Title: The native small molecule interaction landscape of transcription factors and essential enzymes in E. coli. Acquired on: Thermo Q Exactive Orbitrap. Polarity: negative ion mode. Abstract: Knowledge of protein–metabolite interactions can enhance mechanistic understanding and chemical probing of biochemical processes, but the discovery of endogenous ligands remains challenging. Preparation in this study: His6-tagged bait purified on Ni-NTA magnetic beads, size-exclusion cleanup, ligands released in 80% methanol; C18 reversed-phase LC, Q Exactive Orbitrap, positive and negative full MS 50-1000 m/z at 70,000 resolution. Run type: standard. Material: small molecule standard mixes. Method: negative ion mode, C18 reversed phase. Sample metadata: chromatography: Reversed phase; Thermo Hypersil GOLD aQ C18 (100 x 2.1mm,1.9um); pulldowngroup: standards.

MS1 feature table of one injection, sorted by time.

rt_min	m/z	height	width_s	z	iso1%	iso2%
6.49	483.405	3.5e4	4	-	-	-
6.49	453.234	3.4e4	17	-	-	-
6.49	213.113	3.4e4	63	-	-	-
6.49	213.076	3.0e4	78	-	-	-
6.51	450.303	3.9e4	56	-	-	-
6.51	487.233	3.0e4	26	-	-	-
6.51	467.337	3.0e4	6	-	-	-
6.52	551.431	5.7e4	23	-	-	-
6.52	535.436	5.7e4	26	-	-	-
6.52	731.399	5.2e4	5	-	-	-
6.52	285.170	5.1e4	54	-	-	-
6.52	491.409	5.0e4	15	-	-	-
6.52	377.158	4.8e4	11	-	-	-
6.52	173.044	4.5e4	65	-	-	-
6.52	519.280	4.2e4	50	-	-	-
6.52	535.274	4.0e4	8	-	-	-
6.52	523.472	3.5e4	15	-	-	-
6.52	487.254	3.5e4	47	-	-	-
6.52	409.257	3.4e4	7	-	-	-
6.52	253.144	3.4e4	6	-	-	-
6.54	409.243	6.3e4	10	-	-	-
6.54	384.160	6.3e4	8	-	-	-
6.54	677.520	5.9e4	9	-	-	-
6.54	493.169	5.2e4	8	-	-	-
6.54	266.874	5.0e4	7	-	-	-
6.54	805.403	4.8e4	7	-	-	-
6.54	455.205	4.7e4	23	-	-	-
6.54	509.384	4.5e4	36	-	-	-
6.54	279.163	4.4e4	105	-	-	-
6.54	551.306	4.3e4	35	-	-	-
6.54	457.241	4.2e4	68	-	-	-
6.54	443.242	3.9e4	44	-	-	-
6.54	482.429	3.9e4	15	-	-	-
6.54	569.185	3.7e4	4	-	-	-
6.54	503.319	3.5e4	8	-	-	-
6.54	253.180	3.3e4	9	-	-	-
6.54	157.049	3.1e4	9	-	-	-
6.56	208.921	6.5e4	149	-	-	-
6.56	491.371	6.3e4	11	-	-	-
6.56	439.137	5.6e4	11	-	-	-
6.56	301.237	5.6e4	13	-	-	-
6.56	439.197	5.5e4	9	-	-	-
6.56	737.416	5.4e4	6	-	-	-
6.56	525.415	5.1e4	64	-	-	-
6.56	397.295	5.0e4	5	-	-	-
6.56	505.187	5.0e4	9	-	-	-
6.56	359.183	4.8e4	7	-	-	-
6.56	441.189	4.5e4	11	-	-	-
6.56	480.413	4.2e4	13	-	-	-
6.56	799.386	4.1e4	5	-	-	-
6.56	373.148	4.1e4	11	-	-	-
6.56	451.342	4.0e4	40	-	-	-
6.56	407.279	3.9e4	18	-	-	-
6.56	408.267	3.4e4	52	-	-	-
6.56	449.310	3.2e4	10	-	-	-
6.56	221.154	2.9e4	11	-	-	-
6.57	663.156	6.4e4	19	-	-	-
6.57	371.149	5.9e4	14	-	-	-
6.57	579.123	4.9e4	12	-	-	-
6.57	519.150	4.6e4	11	-	-	-
6.57	515.148	4.5e4	9	-	-	-
6.57	529.265	3.9e4	48	-	-	-
6.57	581.441	3.7e4	14	-	-	-
6.57	216.054	3.4e4	8	-	-	-
6.57	503.285	3.4e4	29	-	-	-
6.59	421.368	5.1e4	16	-	-	-
6.59	266.151	4.6e4	85	-	-	-
6.60	425.182	6.0e4	13	-	-	-
6.60	438.202	4.9e4	11	-	-	-
6.60	215.128	4.0e4	15	-	-	-
6.60	565.445	3.8e4	14	-	-	-
6.60	445.332	3.7e4	9	-	-	-
6.60	199.006	3.6e4	7	-	-	-
6.60	583.457	3.5e4	22	-	-	-
6.60	191.107	3.3e4	24	-	-	-
6.62	373.294	5.6e4	41	-	-	-
6.62	453.298	5.1e4	66	-	-	-
6.64	393.277	6.5e4	5	-	-	-
6.64	341.204	4.6e4	14	-	-	-
6.64	493.389	3.9e4	37	-	-	-
6.64	387.274	3.6e4	5	-	-	-
6.64	427.342	3.4e4	13	-	-	-
6.64	301.202	3.2e4	12	-	-	-
6.64	318.163	3.0e4	8	-	-	-
6.65	523.436	6.1e4	41	-	-	-
6.65	497.457	5.4e4	14	-	-	-
6.65	471.239	4.5e4	22	-	-	-
6.65	467.204	3.8e4	11	-	-	-
6.65	426.366	3.4e4	9	-	-	-
6.67	485.212	6.1e4	19	-	-	-
6.67	454.273	5.1e4	70	-	-	-
6.67	435.260	4.3e4	36	-	-	-
6.69	368.889	5.1e4	21	-	-	-
6.69	282.935	4.8e4	24	-	-	-
6.69	166.923	4.7e4	18	-	-	-
6.69	276.948	4.3e4	6	-	-	-
6.69	174.950	3.5e4	12	-	-	-
6.69	319.139	3.2e4	13	-	-	-
6.71	369.337	5.0e4	27	-	-	-
6.71	397.223	4.4e4	16	-	-	-
